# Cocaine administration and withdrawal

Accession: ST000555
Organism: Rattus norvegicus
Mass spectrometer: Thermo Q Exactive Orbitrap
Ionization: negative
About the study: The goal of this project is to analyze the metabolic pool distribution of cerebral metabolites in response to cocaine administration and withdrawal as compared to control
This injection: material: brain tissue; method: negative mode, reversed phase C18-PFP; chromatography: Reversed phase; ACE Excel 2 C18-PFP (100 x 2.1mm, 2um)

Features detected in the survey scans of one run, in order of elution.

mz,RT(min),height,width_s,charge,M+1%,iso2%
299.0,2.31,1.6e4,2,1,23,-
417.3,2.31,9.3e3,2,-,-,-
837.6,2.31,8.2e3,3,-,-,-
831.1,2.31,6.1e3,4,-,-,-
358.1,2.32,2.1e4,2,-,-,-
658.0,2.32,1.7e4,3,-,-,-
253.1,2.32,1.3e4,2,-,-,-
398.1,2.32,1.2e4,2,-,-,-
716.8,2.32,9.7e3,3,-,-,-
373.2,2.32,9.2e3,3,1,24,-
680.1,2.32,8.2e3,5,-,-,-
162.1,2.32,6.2e3,2,-,-,-
739.2,2.32,6.0e3,3,-,-,-
287.1,2.32,5.9e3,2,-,-,-
258.1,2.33,2.7e4,2,1,20,-
617.0,2.33,1.8e4,1,1,36,-
233.1,2.33,1.5e4,2,-,-,-
376.1,2.33,7.9e3,2,1,32,-
608.3,2.33,6.5e3,3,-,-,-
379.1,2.33,6.1e3,3,-,-,-
477.2,2.35,1.5e4,2,1,32,-
892.3,2.36,6.1e3,3,1,65,-
906.4,2.36,5.9e3,7,-,-,-
248.0,2.37,3.4e4,2,1,13,-
204.0,2.37,2.1e4,2,-,-,-
272.1,2.37,1.4e4,2,-,-,-
330.2,2.37,1.0e4,2,1,23,-
310.1,2.37,9.7e3,2,-,-,-
394.1,2.37,7.2e3,2,1,40,-
492.2,2.37,7.2e3,2,-,-,-
383.2,2.38,1.1e4,2,1,18,-
765.5,2.38,9.7e3,3,-,-,-
326.1,2.38,7.9e3,4,-,-,-
178.0,2.38,7.7e3,2,-,-,-
325.1,2.38,7.4e3,2,-,-,-
354.1,2.39,1.2e4,2,1,24,-
648.2,2.39,8.0e3,3,1,48,-
466.1,2.39,7.3e3,2,-,-,-
766.1,2.39,6.4e3,4,-,-,-
458.1,2.40,1.4e4,2,-,-,-
801.5,2.40,8.7e3,3,-,-,-
572.1,2.40,2.4e4,4,1,47,-
322.1,2.41,3.1e4,2,1,16,-
370.2,2.41,1.3e4,2,1,33,-
631.1,2.41,6.0e3,4,1,47,-
223.3,2.42,6.1e3,3,-,-,-
792.5,2.43,1.3e4,2,-,-,-
288.1,2.43,1.2e4,2,-,-,-
793.3,2.43,1.1e4,2,-,-,-
165.0,2.43,1.0e4,2,-,-,-
207.1,2.43,8.3e3,2,-,-,-
314.2,2.43,8.1e3,2,-,-,-
373.1,2.43,6.0e3,3,-,-,-
195.1,2.43,6.0e3,2,-,-,-
580.2,2.44,2.3e4,2,1,30,18
463.3,2.44,9.4e3,5,1,31,-
253.1,2.44,8.2e3,2,-,-,-
456.1,2.44,8.1e3,3,-,-,-
485.2,2.44,7.4e3,3,-,-,-
494.1,2.44,6.0e3,2,-,-,-
990.3,2.44,5.9e3,2,-,-,-
261.1,2.44,1.2e4,2,-,-,-
507.1,2.44,6.4e3,2,-,-,-
275.2,2.45,2.9e4,2,-,-,-
227.2,2.46,1.3e4,2,1,22,-
468.1,2.46,9.5e3,2,1,37,-
578.2,2.46,7.7e3,2,1,37,-
549.1,2.46,7.5e3,5,-,-,-
457.1,2.46,7.3e3,4,-,-,-
273.1,2.47,2.7e4,2,1,19,-
446.2,2.47,1.7e4,2,1,32,-
417.3,2.47,8.9e3,2,1,36,18
351.1,2.47,8.6e3,2,-,-,-
206.0,2.47,6.8e3,2,-,-,-
997.8,2.47,6.8e3,3,-,-,-
297.1,2.48,6.7e3,3,-,-,-
410.1,2.48,7.2e3,2,-,-,-
834.2,2.49,7.8e3,6,1,36,-
894.4,2.49,6.1e3,1,-,-,-
915.6,2.49,6.1e3,6,-,-,-
863.1,2.50,8.2e3,3,-,-,-
380.1,2.50,7.0e3,2,-,-,-
202.1,2.51,2.6e4,4,-,-,-
884.4,2.51,1.9e4,3,1,89,-
245.1,2.51,1.7e4,2,1,17,-
450.2,2.51,8.9e3,2,1,32,-
833.3,2.51,6.8e3,5,-,-,-
126.1,2.52,1.8e4,2,-,-,-
955.6,2.52,7.7e3,4,-,-,-
279.2,2.52,6.3e3,4,-,-,-
284.2,2.52,5.9e3,7,-,-,-
954.1,2.53,1.6e4,2,-,-,-
833.7,2.53,1.3e4,4,1,46,21
975.3,2.53,1.2e4,3,-,-,-
965.0,2.53,6.9e3,3,1,68,-
548.3,2.53,6.1e3,2,-,-,-
221.1,2.53,1.3e4,3,-,-,-
214.1,2.54,2.3e4,2,-,-,-
144.1,2.54,2.1e4,2,1,20,-
578.2,2.54,1.1e4,2,1,38,-
576.2,2.57,3.0e4,2,1,32,-
389.1,2.57,1.7e4,2,-,-,-
215.1,2.57,2.0e4,2,1,14,-
265.1,2.57,1.4e4,2,1,17,-
115.1,2.57,1.0e4,3,-,-,-
259.1,2.57,1.0e4,2,-,-,-
226.2,2.57,9.5e3,24,-,-,-
173.1,2.57,7.8e3,2,-,-,-
302.2,2.57,6.4e3,3,-,-,-
674.0,2.58,7.0e3,2,-,-,-
932.2,2.58,6.7e3,4,-,-,-
437.2,2.58,6.1e3,4,-,-,-
427.3,2.59,8.5e3,4,1,31,-
454.0,2.59,7.5e3,4,-,-,-
931.5,2.59,6.0e3,4,-,-,-
829.0,2.60,1.8e4,3,1,63,21
512.0,2.60,7.8e3,3,1,51,-
790.1,2.60,7.1e3,3,-,-,-
206.7,2.60,6.4e3,4,-,-,-
840.2,2.60,5.9e3,4,1,62,-
436.1,2.60,2.1e4,4,-,-,-
271.2,2.60,1.7e4,3,1,20,-
851.2,2.60,1.2e4,3,1,56,-
839.6,2.60,7.3e3,4,-,-,-
334.2,2.61,6.2e3,8,-,-,-
288.2,2.62,1.5e4,2,-,-,-
750.9,2.62,1.1e4,3,1,59,-
869.4,2.62,9.6e3,3,-,-,-
880.4,2.62,7.1e3,3,-,-,-
754.9,2.63,1.9e4,3,1,58,-
868.9,2.63,9.6e3,4,-,-,-
804.0,2.63,9.1e3,3,1,74,-
123.0,2.63,7.3e3,2,-,-,-
275.2,2.63,5.8e3,2,1,27,-
194.1,2.63,3.2e4,2,1,9,-
411.1,2.63,1.2e4,2,1,24,-
801.0,2.63,9.2e3,3,-,-,-
803.2,2.63,7.2e3,2,-,-,-
826.1,2.63,7.0e3,3,-,-,-
424.1,2.64,2.6e4,5,1,29,-
610.2,2.64,9.9e3,2,1,31,-
973.2,2.64,7.7e3,4,-,-,-
628.0,2.64,7.5e3,4,1,29,-
503.3,2.64,6.4e3,3,-,-,-
837.2,2.64,6.3e3,4,-,-,-
915.7,2.65,7.6e3,2,-,-,-
502.2,2.65,6.0e3,2,-,-,-
241.2,2.66,8.4e3,2,-,-,-
254.1,2.66,6.0e3,2,-,-,-
342.2,2.66,5.9e3,3,-,-,-
944.2,2.67,7.5e3,4,-,-,-
261.2,2.67,6.1e3,2,-,-,-
887.9,2.67,6.0e3,6,-,-,-
570.3,2.67,1.1e4,3,-,-,-
271.2,2.68,1.8e4,2,-,-,-
236.1,2.68,1.7e4,2,-,-,-
761.0,2.68,1.4e4,2,1,31,-
932.6,2.68,1.2e4,3,1,58,-
562.2,2.69,1.3e4,3,1,36,-
571.2,2.70,1.7e4,3,-,-,-
875.2,2.70,1.1e4,3,1,49,-
916.8,2.70,1.0e4,5,1,31,-
522.2,2.70,6.7e3,3,-,-,-
951.7,2.71,1.0e4,3,-,-,-
950.9,2.71,9.9e3,2,1,66,-
471.3,2.71,9.3e3,2,1,34,-
916.4,2.71,9.8e3,3,-,-,-
911.3,2.71,6.1e3,4,-,-,-
241.3,2.71,6.0e3,4,-,-,-
837.1,2.72,2.1e4,3,1,53,-
814.2,2.72,1.1e4,3,-,-,-
439.4,2.72,6.2e3,3,-,-,-
860.2,2.72,5.9e3,2,-,-,-
882.1,2.72,5.9e3,3,-,-,-
830.7,2.72,5.8e3,2,-,-,-
587.9,2.73,2.2e4,2,1,29,-
436.1,2.73,1.6e4,3,1,30,25
304.1,2.73,9.4e3,2,-,-,-
828.8,2.73,8.9e3,2,1,65,-
355.2,2.73,7.7e3,2,-,-,-
602.0,2.73,7.6e3,2,1,40,-
996.9,2.73,7.1e3,3,-,-,-
286.2,2.73,6.0e3,2,-,-,-
242.2,2.75,2.1e4,2,1,25,-
378.1,2.75,1.5e4,2,-,-,-
467.1,2.75,1.1e4,2,-,-,-
520.1,2.75,1.1e4,4,-,-,-
230.2,2.75,1.6e4,2,1,19,-
498.0,2.75,1.4e4,2,-,-,-
920.8,2.75,9.1e3,2,-,-,-
922.3,2.75,7.1e3,2,-,-,-
380.2,2.75,7.0e3,3,-,-,-
780.5,2.76,2.0e4,2,1,44,-
423.1,2.76,1.4e4,3,-,-,-
845.1,2.76,1.3e4,3,1,55,-
207.1,2.76,7.9e3,2,-,-,-
372.2,2.76,7.8e3,3,-,-,-
793.2,2.76,7.4e3,3,1,31,26
192.1,2.76,7.2e3,2,1,23,-
847.3,2.76,7.0e3,2,1,73,-
